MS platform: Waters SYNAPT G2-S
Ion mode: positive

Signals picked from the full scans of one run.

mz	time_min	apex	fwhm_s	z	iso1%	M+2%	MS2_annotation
331.214	14.99	4.6e2	1	-	-	-
229.050	14.99	6.4e2	5	-	-	-
205.162	15.00	5.9e2	1	2	25	-
688.153	15.00	3.8e3	34	-	-	-	C21H35N7O13P2S [M+H]+
175.626	15.04	4.6e2	3	2	30	-
710.136	15.04	7.7e2	3	-	-	-
690.159	15.06	4.7e2	3	-	-	-
345.284	15.07	5.1e2	3	-	-	-
689.156	15.07	1.0e3	10	-	-	-
205.162	15.16	6.5e2	2	2	21	-
710.142	15.16	5.8e2	2	-	-	-
710.133	15.19	6.5e2	5	-	-	-
140.002	15.21	5.6e2	3	-	-	-
491.276	15.23	8.0e2	7	-	-	-
175.626	15.25	6.0e2	2	-	-	-
229.050	15.27	8.7e2	1	-	-	-
205.162	15.29	6.2e2	4	-	-	-
291.137	15.32	6.4e2	5	1	20	-
345.283	15.34	4.5e2	3	-	-	-
446.267	15.35	6.2e2	4	-	-	-
689.155	15.36	6.7e2	4	-	-	-
147.010	15.36	5.0e2	1	-	-	-
158.997	15.37	6.0e2	2	-	-	-
229.050	15.37	8.7e2	2	-	-	-
710.137	15.38	4.6e2	1	-	-	-
689.160	15.42	5.2e2	2	-	-	-
111.092	15.46	5.0e2	1	-	-	-
175.625	15.50	4.8e2	2	-	-	-
205.162	15.50	5.1e2	1	-	-	-
688.154	15.50	1.9e3	9	-	-	-
140.002	15.50	5.7e2	1	-	-	-
205.162	15.54	7.2e2	2	-	-	-
446.266	15.55	6.3e2	4	-	-	-
98.976	15.57	1.3e3	31	-	-	-
175.625	15.59	7.0e2	1	-	-	-
147.011	15.61	5.1e2	1	-	-	-
491.276	15.61	8.1e2	2	-	-	-
447.251	15.64	8.6e2	8	-	-	-
171.113	15.64	4.7e2	2	-	-	-
446.267	15.67	7.5e2	2	-	-	-
